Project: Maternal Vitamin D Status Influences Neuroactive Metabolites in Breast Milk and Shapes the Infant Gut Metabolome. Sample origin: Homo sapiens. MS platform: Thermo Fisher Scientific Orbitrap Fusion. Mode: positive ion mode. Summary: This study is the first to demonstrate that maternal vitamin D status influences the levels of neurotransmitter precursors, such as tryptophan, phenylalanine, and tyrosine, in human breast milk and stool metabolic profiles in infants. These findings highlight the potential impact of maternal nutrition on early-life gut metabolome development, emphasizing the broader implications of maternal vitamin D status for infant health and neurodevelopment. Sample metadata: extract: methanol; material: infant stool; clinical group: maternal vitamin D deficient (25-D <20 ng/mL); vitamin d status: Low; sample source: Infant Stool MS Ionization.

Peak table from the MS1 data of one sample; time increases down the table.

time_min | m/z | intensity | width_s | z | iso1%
12.03 | 399.186 | 2.2e4 | 8 | - | -
12.04 | 371.332 | 4.0e4 | 9 | - | -
12.04 | 129.055 | 1.0e5 | 17 | - | -
12.04 | 253.151 | 3.4e4 | 8 | - | -
12.05 | 146.961 | 4.2e4 | 560 | - | -
12.06 | 172.956 | 4.7e4 | 335 | - | -
12.08 | 446.259 | 2.9e4 | 8 | 1 | 25
12.09 | 376.178 | 1.2e5 | 8 | 1 | 21
12.09 | 265.652 | 5.1e4 | 9 | - | -
12.09 | 481.261 | 5.0e4 | 7 | 1 | 20
12.09 | 474.290 | 2.8e4 | 9 | - | -
12.09 | 429.233 | 2.7e4 | 8 | - | -
12.09 | 324.202 | 1.7e4 | 7 | - | -
12.13 | 272.140 | 3.7e4 | 10 | 2 | 37
12.13 | 209.617 | 3.2e4 | 12 | 2 | 27
12.14 | 365.232 | 5.5e4 | 8 | 1 | 21
12.15 | 402.269 | 4.1e4 | 9 | - | -
12.15 | 329.134 | 2.4e4 | 7 | - | -
12.16 | 218.130 | 9.7e4 | 11 | 2 | 26
12.16 | 385.243 | 4.6e4 | 9 | 1 | 19
12.17 | 347.124 | 3.2e4 | 8 | - | -
12.18 | 560.327 | 1.0e5 | 9 | 1 | 31
12.18 | 543.300 | 9.1e4 | 8 | - | -
12.18 | 430.301 | 4.5e4 | 9 | 1 | 22
12.18 | 347.222 | 2.4e4 | 8 | - | -
12.19 | 314.232 | 2.2e4 | 12 | - | -
12.19 | 371.301 | 5.2e4 | 7 | - | -
12.20 | 588.358 | 9.6e4 | 8 | 1 | 31
12.20 | 544.304 | 2.5e4 | 8 | - | -
12.20 | 565.282 | 2.1e4 | 8 | 1 | 39
12.21 | 328.233 | 3.8e4 | 18 | 1 | 16
12.23 | 311.206 | 5.3e4 | 12 | 1 | 17
12.24 | 243.134 | 9.2e4 | 7 | 1 | 11
12.24 | 171.993 | 2.6e4 | 309 | - | -
12.25 | 356.264 | 4.7e4 | 11 | - | -
12.26 | 460.238 | 2.3e4 | 8 | 1 | 26
12.26 | 505.311 | 1.8e4 | 8 | 1 | 40
12.27 | 490.285 | 3.2e4 | 9 | 1 | 27
12.27 | 443.212 | 1.7e4 | 9 | - | -
12.28 | 525.287 | 4.1e4 | 8 | - | -
12.28 | 518.316 | 3.1e4 | 9 | 1 | 35
12.29 | 371.329 | 5.3e4 | 34 | - | -
12.29 | 473.259 | 2.9e4 | 8 | 1 | 26
12.30 | 504.309 | 9.4e4 | 9 | - | -
12.31 | 190.050 | 7.2e4 | 10 | - | -
12.31 | 116.107 | 5.5e4 | 22 | - | -
12.32 | 371.329 | 5.0e4 | 17 | - | -
12.33 | 240.143 | 5.5e4 | 8 | - | -
12.35 | 632.384 | 9.7e4 | 8 | 1 | 31
12.36 | 604.353 | 1.2e5 | 8 | 1 | 31
12.36 | 587.326 | 1.1e5 | 9 | 1 | 30
12.37 | 609.308 | 2.3e4 | 8 | 1 | 30
12.39 | 429.269 | 4.1e4 | 9 | - | -
12.40 | 446.296 | 3.4e4 | 9 | - | -
12.40 | 474.327 | 2.8e4 | 9 | - | -
12.40 | 159.044 | 1.7e4 | 8 | - | -
12.42 | 197.117 | 2.3e4 | 24 | - | -
12.44 | 200.143 | 1.1e5 | 8 | - | -
12.44 | 524.180 | 3.3e4 | 8 | 1 | 27
12.45 | 340.187 | 1.1e5 | 11 | - | -
12.45 | 371.301 | 5.5e4 | 18 | - | -
12.46 | 252.143 | 8.2e4 | 9 | 2 | 28
12.46 | 371.339 | 2.5e4 | 7 | - | -
12.46 | 201.147 | 1.6e4 | 8 | - | -
12.48 | 355.233 | 5.5e4 | 11 | - | -
12.48 | 569.313 | 3.9e4 | 9 | 1 | 32
12.48 | 534.311 | 2.4e4 | 11 | 1 | 26
12.48 | 517.285 | 2.3e4 | 9 | 1 | 28
12.48 | 566.364 | 1.9e4 | 9 | - | -
12.48 | 371.297 | 2.0e4 | 13 | - | -
12.48 | 341.190 | 1.8e4 | 10 | - | -
12.49 | 372.259 | 5.8e4 | 12 | 1 | 20
12.49 | 400.290 | 4.4e4 | 10 | - | -
12.49 | 562.342 | 2.3e4 | 9 | 1 | 28
12.49 | 487.238 | 1.6e4 | 9 | - | -
12.50 | 316.180 | 4.2e4 | 8 | - | -
12.50 | 632.356 | 3.2e4 | 9 | - | -
12.50 | 504.264 | 1.9e4 | 9 | 1 | 29
12.51 | 649.382 | 4.6e4 | 9 | - | -
12.52 | 254.159 | 2.1e4 | 13 | - | -
12.54 | 648.379 | 1.3e5 | 9 | - | -
12.54 | 631.352 | 1.1e5 | 8 | - | -
12.55 | 518.353 | 2.4e4 | 10 | - | -
12.56 | 473.295 | 3.3e4 | 8 | - | -
12.56 | 371.329 | 5.5e4 | 19 | - | -
12.56 | 165.091 | 2.1e4 | 32 | - | -
12.59 | 273.029 | 3.1e4 | 8 | - | -
12.59 | 183.034 | 1.9e4 | 6 | - | -
12.60 | 490.322 | 2.8e4 | 9 | 1 | 26
12.61 | 296.183 | 4.3e4 | 8 | 2 | 31
12.61 | 613.340 | 3.5e4 | 9 | 1 | 25
12.62 | 371.301 | 5.3e4 | 14 | 1 | 20
12.63 | 129.055 | 9.8e4 | 103 | - | -
12.63 | 281.196 | 2.0e4 | 15 | - | -
12.63 | 561.311 | 1.8e4 | 9 | - | -
12.66 | 578.337 | 1.8e4 | 9 | 1 | 36
12.67 | 346.707 | 3.8e4 | 9 | 2 | 40
12.67 | 383.251 | 2.3e4 | 8 | 2 | 45
12.67 | 364.650 | 1.6e4 | 7 | - | -
12.68 | 355.220 | 1.6e4 | 9 | 2 | 45
12.68 | 174.112 | 1.6e4 | 12 | - | -
12.69 | 416.285 | 5.3e4 | 12 | 1 | 23
12.69 | 371.332 | 5.1e4 | 12 | - | -
12.69 | 444.316 | 3.6e4 | 11 | - | -
12.69 | 267.166 | 1.7e4 | 14 | 2 | 44
12.69 | 474.290 | 1.6e4 | 11 | - | -
12.70 | 399.259 | 5.1e4 | 10 | 1 | 21
12.70 | 495.160 | 3.3e4 | 9 | 1 | 29
12.70 | 457.264 | 3.0e4 | 11 | 2 | 51
12.72 | 326.709 | 2.0e4 | 11 | - | -
12.72 | 277.118 | 1.9e4 | 7 | - | -
12.75 | 363.254 | 4.5e4 | 9 | 2 | 30
12.75 | 534.348 | 2.4e4 | 9 | - | -
12.75 | 562.379 | 1.9e4 | 8 | 1 | 30
12.76 | 517.321 | 2.5e4 | 9 | 1 | 23
12.77 | 635.384 | 7.8e4 | 9 | 1 | 38
12.78 | 391.249 | 4.4e4 | 8 | 2 | 42
12.78 | 479.779 | 2.7e4 | 9 | - | -
12.78 | 487.790 | 1.6e4 | 10 | - | -
12.79 | 318.698 | 5.7e4 | 9 | - | -
12.79 | 382.735 | 2.0e4 | 8 | 2 | 56
12.80 | 377.233 | 5.0e4 | 8 | - | -
12.80 | 379.711 | 2.1e4 | 8 | 2 | 44
12.82 | 368.720 | 8.6e4 | 8 | 2 | 33
12.82 | 479.277 | 4.7e4 | 12 | 1 | 19
12.82 | 444.205 | 4.5e4 | 8 | - | -
12.83 | 405.264 | 5.7e4 | 9 | 2 | 42
12.83 | 177.127 | 2.4e4 | 7 | - | -
12.83 | 377.735 | 2.4e4 | 7 | - | -
12.83 | 371.197 | 1.7e4 | 8 | - | -
12.83 | 496.304 | 1.6e4 | 10 | - | -
12.84 | 264.126 | 6.8e4 | 14 | 1 | 13
12.85 | 370.280 | 2.5e4 | 12 | - | -
12.86 | 231.138 | 4.6e4 | 13 | - | -
12.86 | 325.222 | 2.6e4 | 13 | - | -
12.89 | 340.711 | 6.1e4 | 8 | 2 | 26
12.89 | 231.639 | 1.5e4 | 11 | - | -
12.89 | 443.285 | 4.3e4 | 10 | 1 | 26
12.89 | 357.236 | 3.6e4 | 6 | 2 | 41
12.89 | 488.342 | 3.0e4 | 10 | 1 | 24
12.89 | 362.738 | 2.4e4 | 10 | 2 | 38
12.90 | 501.290 | 9.1e4 | 11 | 2 | 56
12.90 | 348.722 | 7.1e4 | 10 | 2 | 37
12.90 | 385.267 | 4.3e4 | 9 | 2 | 42
12.90 | 168.074 | 3.7e4 | 7 | - | -
12.90 | 518.317 | 3.6e4 | 10 | 2 | 43
12.90 | 371.251 | 3.0e4 | 9 | 2 | 41
12.90 | 509.803 | 2.6e4 | 10 | - | -
12.90 | 578.374 | 1.7e4 | 11 | - | -
12.91 | 460.311 | 4.5e4 | 13 | 1 | 27
12.91 | 404.748 | 2.0e4 | 10 | - | -
12.91 | 427.779 | 1.9e4 | 8 | - | -
12.92 | 399.246 | 6.0e4 | 9 | 2 | 39
12.92 | 325.024 | 3.7e4 | 7 | - | -
12.92 | 532.332 | 2.1e4 | 11 | 2 | 55
12.92 | 323.054 | 1.7e4 | 7 | - | -
12.92 | 561.347 | 1.6e4 | 10 | - | -
12.93 | 185.081 | 7.8e4 | 7 | 1 | 11
12.93 | 401.724 | 2.3e4 | 8 | - | -
12.93 | 416.300 | 1.9e4 | 8 | - | -
12.94 | 139.075 | 6.1e4 | 8 | - | -
12.94 | 371.328 | 4.5e4 | 5 | - | -
12.94 | 546.348 | 1.8e4 | 11 | - | -
12.95 | 390.733 | 7.8e4 | 9 | 2 | 41
12.95 | 371.301 | 5.4e4 | 6 | 1 | 21
12.95 | 427.277 | 4.3e4 | 10 | 1 | 13
12.95 | 502.293 | 1.6e4 | 12 | - | -
12.96 | 413.262 | 5.0e4 | 9 | 2 | 48
12.98 | 523.805 | 7.9e4 | 10 | 1 | 11
12.98 | 531.816 | 3.5e4 | 10 | - | -
12.99 | 554.345 | 3.4e4 | 10 | - | -
13.01 | 370.736 | 6.9e4 | 9 | - | -
13.01 | 371.301 | 4.7e4 | 5 | 1 | 19
13.01 | 540.330 | 4.0e4 | 10 | 2 | 71
13.02 | 362.222 | 1.3e5 | 9 | 2 | 45
13.02 | 393.264 | 4.6e4 | 8 | 2 | 38
13.02 | 379.249 | 4.2e4 | 8 | - | -
13.02 | 384.751 | 1.9e4 | 10 | 2 | 41
13.02 | 407.280 | 3.1e4 | 8 | 2 | 66
13.02 | 383.243 | 2.4e4 | 7 | - | -
13.02 | 243.138 | 2.2e4 | 10 | - | -
13.04 | 371.237 | 2.7e4 | 8 | - | -
13.04 | 554.847 | 1.9e4 | 8 | - | -
13.04 | 412.746 | 7.0e4 | 9 | 2 | 46
13.04 | 421.259 | 6.1e4 | 8 | 2 | 42
13.04 | 435.275 | 5.3e4 | 9 | 2 | 43
13.04 | 449.290 | 3.2e4 | 10 | 2 | 46
13.04 | 568.361 | 2.7e4 | 9 | 2 | 59
13.04 | 423.737 | 1.7e4 | 9 | 2 | 42
13.04 | 532.318 | 1.6e4 | 10 | - | -
13.06 | 369.248 | 3.3e4 | 14 | - | -
13.07 | 562.844 | 4.2e4 | 11 | 2 | 40
13.07 | 317.663 | 2.1e4 | 10 | - | -
13.08 | 590.374 | 3.3e4 | 10 | 1 | 33
13.08 | 426.762 | 2.3e4 | 7 | - | -
13.08 | 319.129 | 8.3e4 | 8 | 1 | 22
13.08 | 301.118 | 3.4e4 | 8 | - | -
13.08 | 495.160 | 1.6e4 | 20 | - | -
13.09 | 504.337 | 4.0e4 | 11 | - | -
13.09 | 487.311 | 3.8e4 | 10 | - | -
